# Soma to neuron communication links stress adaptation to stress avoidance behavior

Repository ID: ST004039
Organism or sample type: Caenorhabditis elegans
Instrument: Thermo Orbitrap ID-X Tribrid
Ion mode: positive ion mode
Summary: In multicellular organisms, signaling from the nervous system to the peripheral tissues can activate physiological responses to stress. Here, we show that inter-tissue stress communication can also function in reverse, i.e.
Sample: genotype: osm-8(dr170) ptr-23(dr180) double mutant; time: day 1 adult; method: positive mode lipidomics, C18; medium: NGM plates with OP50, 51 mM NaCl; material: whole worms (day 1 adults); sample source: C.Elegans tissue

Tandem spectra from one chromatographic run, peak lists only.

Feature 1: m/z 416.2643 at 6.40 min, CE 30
│ mass │ abundance │
│ 59.0602 │ 39.8 │
│ 88.1119 │ 100.0 │
│ 131.0705 │ 28.1 │
│ 165.7139 │ 29.2 │
│ 228.4428 │ 27.0 │

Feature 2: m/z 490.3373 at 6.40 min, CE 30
│ mass │ abundance │
│ 59.0603 │ 32.5 │
│ 82.9442 │ 31.5 │
│ 88.1120 │ 100.0 │
│ 99.0438 │ 28.6 │

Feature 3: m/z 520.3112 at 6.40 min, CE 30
│ mass │ abundance │
│ 59.0604 │ 71.9 │
│ 88.1121 │ 100.0 │
│ 108.0209 │ 48.7 │
│ 121.1008 │ 48.0 │
│ 151.9145 │ 50.4 │
│ 164.8788 │ 48.7 │

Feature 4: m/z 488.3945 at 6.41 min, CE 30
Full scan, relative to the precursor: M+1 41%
│ mass │ abundance │
│ 62.0752 │ 27.0 │
│ 66.9704 │ 29.4 │
│ 88.1119 │ 78.1 │
│ 111.1137 │ 28.2 │
│ 131.1394 │ 27.2 │
│ 196.2261 │ 31.3 │
│ 252.1211 │ 27.9 │
│ 339.7745 │ 31.1 │
│ 344.1359 │ 26.5 │
│ 376.2124 │ 100.0 │

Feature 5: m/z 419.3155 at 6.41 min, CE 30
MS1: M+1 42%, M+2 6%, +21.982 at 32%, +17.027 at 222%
│ mass │ abundance │
│ 57.0698 │ 57.8 │
│ 59.0603 │ 63.7 │
│ 65.0714 │ 25.7 │
│ 71.0856 │ 100.0 │
│ 85.1010 │ 78.4 │
│ 149.0234 │ 94.7 │
│ 284.7190 │ 28.8 │

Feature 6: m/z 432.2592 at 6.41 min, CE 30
│ mass │ abundance │
│ 64.0234 │ 26.3 │
│ 77.9993 │ 27.5 │
│ 88.1119 │ 100.0 │
│ 263.7276 │ 24.4 │

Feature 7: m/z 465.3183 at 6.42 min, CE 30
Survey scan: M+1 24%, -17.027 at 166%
│ mass │ abundance │
│ 62.9277 │ 33.0 │
│ 65.0344 │ 30.3 │
│ 70.8826 │ 35.3 │
│ 84.9319 │ 30.3 │
│ 175.1926 │ 30.8 │
│ 294.7255 │ 28.3 │
│ 383.3187 │ 47.7 │
│ 465.3208 │ 100.0 │

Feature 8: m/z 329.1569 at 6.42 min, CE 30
│ mass │ abundance │
│ 59.0607 │ 69.2 │
│ 255.1224 │ 100.0 │
│ 256.1694 │ 65.9 │
│ 329.1548 │ 97.7 │

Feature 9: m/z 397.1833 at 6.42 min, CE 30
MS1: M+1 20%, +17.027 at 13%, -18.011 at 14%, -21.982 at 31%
│ mass │ abundance │
│ 88.1128 │ 64.3 │
│ 109.1014 │ 63.0 │
│ 130.0775 │ 56.4 │
│ 150.0506 │ 53.6 │
│ 397.1873 │ 100.0 │

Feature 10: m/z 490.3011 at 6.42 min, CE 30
│ mass │ abundance │
│ 88.1119 │ 100.0 │
│ 101.0408 │ 21.0 │
│ 141.8930 │ 21.9 │
│ 345.7612 │ 23.9 │
│ 347.7231 │ 23.0 │
│ 483.7297 │ 26.6 │

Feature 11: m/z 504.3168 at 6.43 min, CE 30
│ mass │ abundance │
│ 59.0603 │ 44.8 │
│ 61.0711 │ 27.9 │
│ 88.1119 │ 100.0 │
│ 99.0438 │ 30.1 │
│ 102.0422 │ 34.0 │
│ 158.9951 │ 26.9 │
│ 171.0282 │ 25.8 │
│ 346.4008 │ 28.3 │

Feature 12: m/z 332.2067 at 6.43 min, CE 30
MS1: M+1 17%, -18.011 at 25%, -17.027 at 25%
│ mass │ abundance │
│ 88.1120 │ 96.1 │
│ 125.9383 │ 78.9 │
│ 169.0865 │ 100.0 │
│ 177.0088 │ 78.5 │
│ 188.1776 │ 71.2 │

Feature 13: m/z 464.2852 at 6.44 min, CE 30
│ mass │ abundance │
│ 74.0962 │ 92.4 │
│ 97.0648 │ 100.0 │
│ 253.2970 │ 78.7 │
│ 396.9721 │ 85.9 │

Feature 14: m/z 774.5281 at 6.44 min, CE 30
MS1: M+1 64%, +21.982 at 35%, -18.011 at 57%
│ mass │ abundance │
│ 83.0855 │ 5.8 │
│ 148.0032 │ 4.7 │
│ 184.0732 │ 100.0 │
│ 243.0741 │ 4.3 │
│ 245.0860 │ 4.2 │
│ 486.2679 │ 5.8 │
│ 491.8325 │ 4.3 │
│ 568.1857 │ 5.3 │
│ 599.5020 │ 8.6 │
│ 633.5114 │ 12.4 │

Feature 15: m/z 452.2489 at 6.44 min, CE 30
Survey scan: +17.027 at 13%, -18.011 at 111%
│ mass │ abundance │
│ 65.8491 │ 94.6 │
│ 142.7212 │ 92.5 │
│ 145.2152 │ 88.5 │
│ 194.5887 │ 100.0 │

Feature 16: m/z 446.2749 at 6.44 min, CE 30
│ mass │ abundance │
│ 59.0604 │ 26.1 │
│ 88.1121 │ 100.0 │
│ 102.1276 │ 34.2 │
│ 374.1521 │ 22.2 │

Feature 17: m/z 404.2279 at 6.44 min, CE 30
│ mass │ abundance │
│ 59.0601 │ 52.5 │
│ 81.9301 │ 40.7 │
│ 88.1118 │ 100.0 │
│ 111.8800 │ 33.0 │
│ 112.0160 │ 37.6 │
│ 130.0135 │ 35.5 │
│ 135.8542 │ 34.7 │
│ 182.8289 │ 32.6 │
│ 279.8725 │ 36.8 │

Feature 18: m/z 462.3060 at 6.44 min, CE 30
│ mass │ abundance │
│ 59.0605 │ 59.4 │
│ 88.1120 │ 99.1 │
│ 102.1277 │ 100.0 │
│ 159.0661 │ 56.7 │
│ 278.8280 │ 34.1 │
│ 300.7623 │ 35.1 │

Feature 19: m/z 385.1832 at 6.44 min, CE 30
│ mass │ abundance │
│ 88.1121 │ 69.8 │
│ 96.0759 │ 56.0 │
│ 97.0647 │ 100.0 │
│ 255.1194 │ 73.0 │
│ 355.0651 │ 58.4 │

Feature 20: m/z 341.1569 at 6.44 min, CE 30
│ mass │ abundance │
│ 95.0856 │ 55.9 │
│ 111.9746 │ 57.5 │
│ 123.0803 │ 100.0 │
│ 191.8968 │ 61.7 │
│ 341.1550 │ 94.2 │

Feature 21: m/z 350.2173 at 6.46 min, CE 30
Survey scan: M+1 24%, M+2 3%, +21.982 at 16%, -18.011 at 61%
│ mass │ abundance │
│ 51.0223 │ 84.6 │
│ 110.0159 │ 98.1 │
│ 146.8387 │ 98.8 │
│ 227.1679 │ 95.2 │
│ 227.8758 │ 99.5 │
│ 297.1130 │ 92.7 │
│ 332.7928 │ 100.0 │

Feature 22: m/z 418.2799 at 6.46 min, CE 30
│ mass │ abundance │
│ 74.0963 │ 51.5 │
│ 88.1118 │ 100.0 │
│ 102.1279 │ 50.0 │
│ 203.8935 │ 45.6 │
│ 269.7103 │ 45.1 │
│ 397.0724 │ 48.0 │

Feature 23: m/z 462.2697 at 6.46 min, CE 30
│ mass │ abundance │
│ 59.0603 │ 57.7 │
│ 88.1118 │ 100.0 │
│ 102.1273 │ 43.8 │
│ 105.0825 │ 42.9 │
│ 148.8664 │ 33.7 │
│ 159.0660 │ 56.9 │
│ 163.9654 │ 37.4 │
│ 257.8776 │ 37.6 │
│ 384.3193 │ 40.1 │
│ 385.3215 │ 55.0 │

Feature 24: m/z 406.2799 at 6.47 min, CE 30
│ mass │ abundance │
│ 78.0631 │ 81.9 │
│ 88.1117 │ 100.0 │
│ 176.7998 │ 95.3 │
│ 192.1951 │ 81.6 │

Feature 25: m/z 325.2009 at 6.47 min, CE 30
│ mass │ abundance │
│ 51.3034 │ 86.4 │
│ 52.4335 │ 76.7 │
│ 110.2275 │ 79.6 │
│ 250.3665 │ 78.6 │
│ 301.3663 │ 100.0 │

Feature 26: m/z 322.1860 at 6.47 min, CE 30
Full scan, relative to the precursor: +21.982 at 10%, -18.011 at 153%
│ mass │ abundance │
│ 103.2729 │ 100.0 │
│ 110.8143 │ 96.2 │
│ 187.1587 │ 97.6 │

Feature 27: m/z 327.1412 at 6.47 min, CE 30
│ mass │ abundance │
│ 54.7991 │ 85.5 │
│ 86.7379 │ 83.7 │
│ 105.7666 │ 75.8 │
│ 106.1488 │ 100.0 │
│ 315.7986 │ 91.8 │

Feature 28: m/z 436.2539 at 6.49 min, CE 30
│ mass │ abundance │
│ 74.0965 │ 37.5 │
│ 149.0232 │ 100.0 │
│ 167.0343 │ 24.1 │
│ 167.9997 │ 21.4 │
│ 237.1458 │ 23.2 │

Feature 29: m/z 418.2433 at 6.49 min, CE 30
│ mass │ abundance │
│ 85.5819 │ 82.8 │
│ 88.7288 │ 100.0 │
│ 96.3338 │ 86.9 │
│ 105.5058 │ 80.7 │
│ 154.3608 │ 87.8 │
│ 159.4389 │ 82.0 │

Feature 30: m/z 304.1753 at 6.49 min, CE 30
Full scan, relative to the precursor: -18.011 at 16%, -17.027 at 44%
│ mass │ abundance │
│ 53.5078 │ 84.6 │
│ 72.7528 │ 100.0 │
│ 73.0014 │ 90.5 │
│ 93.5940 │ 91.2 │
│ 95.3116 │ 87.6 │
│ 98.2791 │ 93.4 │

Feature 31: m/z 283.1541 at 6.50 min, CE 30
│ mass │ abundance │
│ 75.0729 │ 84.8 │
│ 123.1167 │ 100.0 │
│ 146.8849 │ 78.1 │
│ 162.9053 │ 97.3 │

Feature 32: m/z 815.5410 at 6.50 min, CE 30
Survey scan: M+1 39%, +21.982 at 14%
│ mass │ abundance │
│ 86.0963 │ 4.2 │
│ 184.0732 │ 100.0 │
│ 185.0766 │ 10.8 │

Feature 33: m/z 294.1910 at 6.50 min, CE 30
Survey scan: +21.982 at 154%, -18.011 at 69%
│ mass │ abundance │
│ 57.5891 │ 94.9 │
│ 80.7221 │ 86.5 │
│ 227.7932 │ 100.0 │

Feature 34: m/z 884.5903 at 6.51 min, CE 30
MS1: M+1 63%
│ mass │ abundance │
│ 184.0732 │ 100.0 │
│ 826.5346 │ 4.2 │

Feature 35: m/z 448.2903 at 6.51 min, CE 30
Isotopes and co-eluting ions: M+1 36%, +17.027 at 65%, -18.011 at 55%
│ mass │ abundance │
│ 88.1121 │ 100.0 │
│ 115.0761 │ 37.9 │
│ 148.8218 │ 40.8 │
│ 261.0324 │ 41.3 │
│ 309.8201 │ 40.2 │

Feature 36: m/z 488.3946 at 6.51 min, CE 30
│ mass │ abundance │
│ 56.2556 │ 47.9 │
│ 73.8136 │ 45.8 │
│ 88.1125 │ 100.0 │
│ 98.4626 │ 47.0 │
│ 101.5117 │ 55.6 │

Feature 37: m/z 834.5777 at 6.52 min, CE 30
│ mass │ abundance │
│ 184.0521 │ 3.8 │
│ 184.0732 │ 100.0 │
│ 834.5874 │ 3.5 │

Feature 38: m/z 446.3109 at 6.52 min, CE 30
│ mass │ abundance │
│ 88.1121 │ 92.2 │
│ 120.0813 │ 100.0 │
│ 180.1024 │ 69.8 │
│ 249.1250 │ 56.4 │
│ 259.7383 │ 56.3 │
│ 263.0508 │ 58.4 │

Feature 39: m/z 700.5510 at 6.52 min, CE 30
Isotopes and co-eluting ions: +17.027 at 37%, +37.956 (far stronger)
│ mass │ abundance │
│ 121.0997 │ 31.5 │
│ 184.0728 │ 100.0 │
│ 414.2985 │ 84.7 │
│ 429.2658 │ 32.8 │

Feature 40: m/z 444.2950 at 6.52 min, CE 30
│ mass │ abundance │
│ 53.9342 │ 80.4 │
│ 116.5391 │ 95.6 │
│ 142.0330 │ 100.0 │
│ 171.4164 │ 90.9 │
│ 315.5960 │ 87.1 │

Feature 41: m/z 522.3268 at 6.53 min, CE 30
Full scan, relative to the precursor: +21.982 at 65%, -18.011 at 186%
│ mass │ abundance │
│ 65.1988 │ 100.0 │
│ 80.5286 │ 94.8 │
│ 172.6206 │ 92.5 │
│ 178.2312 │ 92.3 │

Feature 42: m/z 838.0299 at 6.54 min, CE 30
│ mass │ abundance │
│ 124.9995 │ 3.1 │
│ 184.0733 │ 100.0 │
│ 665.4507 │ 3.9 │

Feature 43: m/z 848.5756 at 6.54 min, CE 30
│ mass │ abundance │
│ 146.9817 │ 50.5 │
│ 184.0732 │ 6.2 │
│ 487.2225 │ 4.9 │
│ 643.4725 │ 4.5 │
│ 665.4539 │ 100.0 │
│ 666.4575 │ 13.4 │
│ 789.4462 │ 17.4 │

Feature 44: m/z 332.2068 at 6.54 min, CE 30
│ mass │ abundance │
│ 57.0846 │ 80.1 │
│ 62.5643 │ 73.4 │
│ 66.5909 │ 79.8 │
│ 66.8622 │ 97.7 │
│ 76.5737 │ 73.9 │
│ 81.6342 │ 78.9 │
│ 85.8718 │ 77.9 │
│ 141.0223 │ 100.0 │

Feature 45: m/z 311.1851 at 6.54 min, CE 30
│ mass │ abundance │
│ 109.1003 │ 100.0 │
│ 144.6854 │ 73.9 │
│ 150.5956 │ 70.3 │

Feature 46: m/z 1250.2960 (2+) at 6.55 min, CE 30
│ mass │ abundance │
│ 184.0732 │ 100.0 │
│ 524.3148 │ 25.8 │
│ 525.3184 │ 6.5 │
│ 665.4537 │ 35.5 │
│ 666.4614 │ 15.5 │
│ 789.4481 │ 16.9 │
│ 826.5380 │ 9.8 │
│ 827.5433 │ 3.7 │
│ 848.5176 │ 25.5 │
│ 849.5197 │ 8.7 │

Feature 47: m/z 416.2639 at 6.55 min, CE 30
│ mass │ abundance │
│ 50.9741 │ 92.9 │
│ 53.0106 │ 87.2 │
│ 261.9030 │ 100.0 │
│ 310.9073 │ 95.9 │

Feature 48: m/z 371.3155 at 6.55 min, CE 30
│ mass │ abundance │
│ 83.1527 │ 81.9 │
│ 108.8047 │ 74.8 │
│ 126.2292 │ 91.7 │
│ 129.0544 │ 100.0 │

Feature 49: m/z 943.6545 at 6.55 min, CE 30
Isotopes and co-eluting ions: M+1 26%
│ mass │ abundance │
│ 125.0000 │ 3.9 │
│ 184.0731 │ 100.0 │
│ 300.0148 │ 7.9 │
│ 301.0134 │ 6.5 │
│ 524.3156 │ 13.8 │
│ 525.3174 │ 5.8 │
│ 826.5378 │ 5.0 │

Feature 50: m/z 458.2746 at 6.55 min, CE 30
│ mass │ abundance │
│ 66.3489 │ 80.6 │
│ 94.3605 │ 90.1 │
│ 112.1702 │ 100.0 │
│ 117.5909 │ 89.2 │
│ 199.8193 │ 86.9 │
│ 208.7690 │ 80.7 │

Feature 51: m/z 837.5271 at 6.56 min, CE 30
│ mass │ abundance │
│ 146.9818 │ 8.2 │
│ 184.0732 │ 100.0 │
│ 524.3149 │ 5.6 │
│ 654.4575 │ 4.1 │
│ 665.4518 │ 9.9 │
│ 666.4612 │ 4.0 │

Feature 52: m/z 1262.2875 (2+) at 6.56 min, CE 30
│ mass │ abundance │
│ 644.4676 │ 5.7 │
│ 665.4548 │ 100.0 │
│ 666.4594 │ 55.8 │
│ 667.4628 │ 8.9 │
│ 789.4445 │ 31.9 │
│ 790.4483 │ 24.4 │
│ 791.4598 │ 5.7 │
│ 848.5200 │ 41.7 │
│ 849.5257 │ 26.3 │
│ 850.5294 │ 8.4 │

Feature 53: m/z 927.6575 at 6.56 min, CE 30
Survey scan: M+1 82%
│ mass │ abundance │
│ 131.8712 │ 34.1 │
│ 184.0733 │ 100.0 │
│ 586.7131 │ 32.8 │
│ 607.6979 │ 37.8 │

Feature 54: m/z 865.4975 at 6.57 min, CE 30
│ mass │ abundance │
│ 162.9551 │ 71.7 │
│ 184.0731 │ 100.0 │
│ 297.0349 │ 14.7 │
│ 806.4172 │ 30.8 │

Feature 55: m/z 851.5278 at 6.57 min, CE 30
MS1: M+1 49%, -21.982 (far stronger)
│ mass │ abundance │
│ 93.0983 │ 9.2 │
│ 119.1494 │ 9.2 │
│ 146.9815 │ 55.0 │
│ 148.9860 │ 14.8 │
│ 184.0731 │ 100.0 │
│ 666.4587 │ 31.4 │
│ 667.4610 │ 42.7 │
│ 668.4631 │ 77.3 │
│ 675.6523 │ 9.4 │
│ 792.4583 │ 10.3 │

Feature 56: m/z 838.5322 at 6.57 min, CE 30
│ mass │ abundance │
│ 184.0732 │ 100.0 │

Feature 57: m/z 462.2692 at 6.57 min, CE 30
│ mass │ abundance │
│ 54.7830 │ 75.6 │
│ 102.1270 │ 87.5 │
│ 164.7318 │ 75.1 │
│ 220.7268 │ 81.6 │
│ 254.6622 │ 100.0 │
│ 338.7273 │ 95.5 │
│ 408.8458 │ 84.4 │

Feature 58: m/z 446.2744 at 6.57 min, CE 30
│ mass │ abundance │
│ 55.7541 │ 90.2 │
│ 63.9884 │ 94.9 │
│ 88.1118 │ 100.0 │
│ 358.5713 │ 93.8 │

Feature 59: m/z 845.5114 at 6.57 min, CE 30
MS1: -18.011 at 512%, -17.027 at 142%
│ mass │ abundance │
│ 125.0009 │ 11.4 │
│ 184.0737 │ 63.0 │
│ 290.1678 │ 8.9 │
│ 341.1809 │ 28.2 │
│ 524.3141 │ 100.0 │
│ 525.3205 │ 19.5 │
│ 553.2114 │ 8.7 │
│ 580.7348 │ 9.0 │
│ 662.4869 │ 12.6 │

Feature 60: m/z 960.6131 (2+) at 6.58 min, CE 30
│ mass │ abundance │
│ 166.1592 │ 25.6 │
│ 184.0734 │ 10.4 │
│ 184.1695 │ 19.1 │
│ 367.2574 │ 13.1 │
│ 942.1251 │ 92.7 │
│ 942.6201 │ 100.0 │
│ 943.1317 │ 40.8 │
│ 1718.1116 │ 10.3 │
│ 1719.0808 │ 19.7 │
│ 1720.0548 │ 9.7 │

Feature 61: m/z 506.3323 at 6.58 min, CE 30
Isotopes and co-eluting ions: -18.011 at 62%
│ mass │ abundance │
│ 88.1118 │ 100.0 │
│ 102.0517 │ 82.7 │
│ 308.8025 │ 82.7 │
│ 437.5892 │ 91.8 │

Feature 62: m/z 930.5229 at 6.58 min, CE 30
│ mass │ abundance │
│ 138.9491 │ 9.4 │
│ 146.9819 │ 29.0 │
│ 184.0735 │ 38.8 │
│ 519.2368 │ 9.7 │
│ 643.4551 │ 9.0 │
│ 665.4550 │ 100.0 │
│ 666.4584 │ 12.2 │
│ 789.4429 │ 25.4 │
│ 848.5186 │ 18.8 │

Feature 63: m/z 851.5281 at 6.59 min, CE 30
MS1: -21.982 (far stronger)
│ mass │ abundance │
│ 153.9816 │ 3.5 │
│ 183.0129 │ 3.9 │
│ 184.0732 │ 100.0 │
│ 608.5762 │ 3.9 │
│ 669.4811 │ 5.2 │

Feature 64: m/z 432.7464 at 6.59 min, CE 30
│ mass │ abundance │
│ 88.1124 │ 37.8 │
│ 129.1127 │ 38.1 │
│ 265.0496 │ 47.3 │
│ 297.7621 │ 44.2 │
│ 304.7607 │ 37.7 │
│ 341.1797 │ 100.0 │
│ 383.9128 │ 37.5 │

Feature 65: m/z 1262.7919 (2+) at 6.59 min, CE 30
│ mass │ abundance │
│ 234.4598 │ 9.5 │
│ 520.1642 │ 11.8 │
│ 665.4543 │ 100.0 │
│ 666.4578 │ 88.7 │
│ 667.4641 │ 27.7 │
│ 789.4495 │ 39.4 │
│ 790.4529 │ 38.8 │
│ 848.5137 │ 45.1 │
│ 849.5234 │ 57.1 │
│ 850.5275 │ 24.3 │

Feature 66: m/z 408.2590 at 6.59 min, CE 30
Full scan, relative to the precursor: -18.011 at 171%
│ mass │ abundance │
│ 52.2919 │ 87.5 │
│ 72.7323 │ 84.9 │
│ 77.2425 │ 91.5 │
│ 82.4147 │ 100.0 │
│ 103.7576 │ 95.0 │
│ 107.5103 │ 82.4 │
│ 198.7492 │ 84.7 │
│ 202.9201 │ 82.1 │
│ 401.7062 │ 94.6 │

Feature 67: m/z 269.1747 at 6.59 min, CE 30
│ mass │ abundance │
│ 67.9789 │ 79.9 │
│ 117.0558 │ 79.0 │
│ 122.9487 │ 91.5 │
│ 150.8234 │ 100.0 │
│ 226.1668 │ 84.4 │

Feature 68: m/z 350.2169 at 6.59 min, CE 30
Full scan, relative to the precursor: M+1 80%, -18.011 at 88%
│ mass │ abundance │
│ 58.0341 │ 90.2 │
│ 66.0212 │ 99.3 │
│ 72.2760 │ 91.3 │
│ 86.5266 │ 100.0 │
│ 105.1596 │ 82.5 │
│ 166.7112 │ 91.8 │
│ 305.4947 │ 88.4 │

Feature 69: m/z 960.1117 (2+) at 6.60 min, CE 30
│ mass │ abundance │
│ 166.1598 │ 24.8 │
│ 184.0734 │ 24.6 │
│ 184.1688 │ 16.8 │
│ 791.5423 │ 9.6 │
│ 792.0292 │ 11.0 │
│ 942.1281 │ 100.0 │
│ 942.6284 │ 82.3 │
│ 943.1360 │ 19.5 │
│ 1701.1107 │ 9.8 │
│ 1718.0416 │ 11.0 │

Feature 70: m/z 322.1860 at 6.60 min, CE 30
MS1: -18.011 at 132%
│ mass │ abundance │
│ 62.2996 │ 74.8 │
│ 71.7230 │ 79.7 │
│ 88.8873 │ 100.0 │

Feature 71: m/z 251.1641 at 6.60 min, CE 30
│ mass │ abundance │
│ 98.0294 │ 92.7 │
│ 101.1378 │ 100.0 │
│ 158.3549 │ 77.4 │

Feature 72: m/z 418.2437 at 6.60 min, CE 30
│ mass │ abundance │
│ 82.9071 │ 90.8 │
│ 94.8291 │ 100.0 │
│ 107.1697 │ 78.0 │

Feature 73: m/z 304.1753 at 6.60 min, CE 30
│ mass │ abundance │
│ 55.8568 │ 99.3 │
│ 56.7701 │ 98.2 │
│ 59.2592 │ 88.8 │
│ 69.3201 │ 100.0 │

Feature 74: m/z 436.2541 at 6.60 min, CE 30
│ mass │ abundance │
│ 81.0620 │ 85.7 │
│ 149.0235 │ 96.4 │
│ 168.8830 │ 100.0 │
│ 174.0960 │ 98.6 │

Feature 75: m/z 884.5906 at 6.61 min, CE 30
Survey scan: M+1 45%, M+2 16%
│ mass │ abundance │
│ 184.0731 │ 100.0 │
│ 826.5416 │ 4.0 │

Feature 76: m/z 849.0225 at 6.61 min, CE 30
│ mass │ abundance │
│ 131.0853 │ 3.1 │
│ 146.9817 │ 61.4 │
│ 184.0731 │ 6.1 │
│ 487.2226 │ 6.3 │
│ 643.4722 │ 4.8 │
│ 665.4537 │ 100.0 │
│ 666.4571 │ 49.7 │
│ 789.4461 │ 16.1 │
│ 790.4492 │ 9.6 │

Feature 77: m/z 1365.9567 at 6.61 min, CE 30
│ mass │ abundance │
│ 184.0732 │ 100.0 │
│ 185.0771 │ 5.4 │
│ 826.5416 │ 3.2 │
│ 827.5381 │ 4.3 │

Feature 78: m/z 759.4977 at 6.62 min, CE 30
│ mass │ abundance │
│ 81.0699 │ 61.4 │
│ 84.0806 │ 79.2 │
│ 102.0913 │ 100.0 │
│ 104.9516 │ 60.1 │
│ 171.9311 │ 50.2 │
│ 184.0733 │ 99.9 │
│ 202.1077 │ 88.6 │
│ 285.1805 │ 85.1 │

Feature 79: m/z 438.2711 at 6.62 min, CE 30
│ mass │ abundance │
│ 61.0251 │ 63.9 │
│ 133.0857 │ 100.0 │
│ 239.1497 │ 60.1 │
│ 390.9701 │ 59.8 │
│ 412.9513 │ 58.0 │

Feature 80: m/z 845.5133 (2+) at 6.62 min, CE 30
│ mass │ abundance │
│ 181.0268 │ 9.2 │
│ 184.0730 │ 100.0 │
│ 341.1789 │ 14.3 │
│ 524.3147 │ 80.4 │
│ 525.3185 │ 24.6 │
│ 662.4891 │ 9.2 │
│ 663.4944 │ 14.0 │
│ 686.2453 │ 10.0 │
│ 694.3995 │ 8.9 │
│ 864.4842 │ 22.5 │

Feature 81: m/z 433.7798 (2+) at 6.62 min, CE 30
│ mass │ abundance │
│ 262.0696 │ 92.2 │
│ 804.3469 │ 99.3 │
│ 805.6891 │ 92.8 │
│ 823.9462 │ 100.0 │

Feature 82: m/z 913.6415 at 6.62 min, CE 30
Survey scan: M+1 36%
│ mass │ abundance │
│ 184.0733 │ 100.0 │
│ 192.7460 │ 60.9 │
│ 198.0043 │ 67.3 │
│ 343.5181 │ 61.7 │
│ 351.8307 │ 72.9 │

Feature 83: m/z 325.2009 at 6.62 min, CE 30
│ mass │ abundance │
│ 58.0904 │ 68.7 │
│ 58.3911 │ 68.8 │
│ 63.3782 │ 62.5 │
│ 89.5732 │ 76.4 │
│ 92.3656 │ 72.1 │
│ 123.0800 │ 100.0 │

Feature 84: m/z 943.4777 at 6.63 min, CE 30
│ mass │ abundance │
│ 184.0732 │ 100.0 │
│ 300.0141 │ 11.2 │
│ 301.0146 │ 8.5 │
│ 307.2268 │ 3.1 │
│ 524.3086 │ 14.4 │
│ 525.3181 │ 5.5 │
│ 826.5344 │ 5.1 │
│ 907.1735 │ 3.1 │

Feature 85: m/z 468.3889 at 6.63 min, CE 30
│ mass │ abundance │
│ 133.0866 │ 91.8 │
│ 395.9207 │ 100.0 │

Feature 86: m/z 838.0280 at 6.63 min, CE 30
│ mass │ abundance │
│ 146.9814 │ 4.0 │
│ 184.0732 │ 100.0 │
│ 524.3129 │ 3.9 │
│ 665.4531 │ 6.8 │
│ 666.4546 │ 3.2 │

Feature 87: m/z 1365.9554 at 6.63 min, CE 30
│ mass │ abundance │
│ 184.0732 │ 100.0 │
│ 185.0756 │ 11.4 │
│ 827.5378 │ 3.5 │

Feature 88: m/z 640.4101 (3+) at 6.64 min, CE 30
│ mass │ abundance │
│ 176.2383 │ 30.7 │
│ 184.0733 │ 34.9 │
│ 472.7246 │ 35.5 │
│ 510.0335 │ 29.9 │
│ 628.4266 │ 29.8 │
│ 628.7570 │ 100.0 │

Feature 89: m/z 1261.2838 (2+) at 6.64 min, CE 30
│ mass │ abundance │
│ 219.1559 │ 4.1 │
│ 286.4500 │ 4.4 │
│ 665.4537 │ 100.0 │
│ 666.4585 │ 28.3 │
│ 789.4464 │ 38.4 │
│ 790.4546 │ 10.6 │
│ 848.5197 │ 52.7 │
│ 849.5229 │ 15.8 │
│ 1000.1581 │ 5.2 │
│ 1455.6917 │ 4.0 │

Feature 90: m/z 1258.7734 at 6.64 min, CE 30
│ mass │ abundance │
│ 184.0735 │ 20.4 │
│ 341.1799 │ 26.0 │
│ 423.3666 │ 11.3 │
│ 524.3125 │ 100.0 │
│ 525.3153 │ 27.5 │
│ 686.2498 │ 11.9 │
│ 846.0103 │ 20.0 │
│ 864.4895 │ 18.9 │
│ 864.8957 │ 13.2 │
│ 1166.7029 │ 20.9 │

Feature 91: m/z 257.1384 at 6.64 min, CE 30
│ mass │ abundance │
│ 58.4272 │ 82.5 │
│ 58.5247 │ 80.3 │
│ 71.4820 │ 98.3 │
│ 79.7035 │ 100.0 │
│ 170.4583 │ 97.1 │
│ 177.9489 │ 89.6 │

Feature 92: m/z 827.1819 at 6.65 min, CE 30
│ mass │ abundance │
│ 184.0733 │ 100.0 │
│ 185.0766 │ 4.5 │

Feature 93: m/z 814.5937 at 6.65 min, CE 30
│ mass │ abundance │
│ 86.0964 │ 3.2 │
│ 184.0732 │ 100.0 │

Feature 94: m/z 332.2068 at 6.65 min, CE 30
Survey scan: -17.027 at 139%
│ mass │ abundance │
│ 116.8930 │ 77.4 │
│ 124.1178 │ 78.8 │
│ 142.3270 │ 68.2 │
│ 154.7066 │ 70.0 │
│ 155.9977 │ 100.0 │

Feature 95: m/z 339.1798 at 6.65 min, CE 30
│ mass │ abundance │
│ 74.6852 │ 100.0 │
│ 137.2472 │ 97.0 │
│ 241.6422 │ 97.6 │

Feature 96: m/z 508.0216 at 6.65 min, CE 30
│ mass │ abundance │
│ 63.2916 │ 100.0 │
│ 66.3940 │ 90.6 │
│ 66.6707 │ 80.7 │
│ 74.3396 │ 87.1 │
│ 101.9754 │ 93.1 │
│ 104.4407 │ 90.4 │
│ 149.7470 │ 85.5 │
│ 168.1830 │ 87.5 │
│ 214.2943 │ 100.0 │

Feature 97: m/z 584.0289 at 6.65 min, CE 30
│ mass │ abundance │
│ 84.0809 │ 50.8 │
│ 89.0598 │ 68.8 │
│ 120.0575 │ 100.0 │
│ 123.1167 │ 90.9 │
│ 133.0860 │ 63.6 │
│ 202.1075 │ 75.4 │
│ 216.1237 │ 75.6 │
│ 218.7802 │ 41.9 │
│ 485.2885 │ 52.5 │
│ 567.3584 │ 51.0 │

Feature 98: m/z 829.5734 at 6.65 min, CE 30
│ mass │ abundance │
│ 124.9995 │ 3.4 │
│ 184.0732 │ 100.0 │
│ 185.0766 │ 30.6 │
│ 186.0776 │ 18.6 │

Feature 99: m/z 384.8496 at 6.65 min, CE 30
│ mass │ abundance │
│ 95.0850 │ 63.9 │
│ 97.0649 │ 100.0 │
│ 109.0649 │ 88.0 │
│ 109.1012 │ 69.9 │
│ 115.0752 │ 59.1 │
│ 143.0703 │ 71.6 │
│ 336.0611 │ 53.4 │

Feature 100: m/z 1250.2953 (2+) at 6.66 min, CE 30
│ mass │ abundance │
│ 184.0734 │ 100.0 │
│ 251.4858 │ 7.2 │
│ 524.3134 │ 32.5 │
│ 525.3181 │ 7.2 │
│ 665.4511 │ 32.6 │
│ 666.4537 │ 19.1 │
│ 789.4485 │ 17.0 │
│ 790.4541 │ 9.0 │
│ 848.5197 │ 24.7 │
│ 849.5237 │ 17.4 │
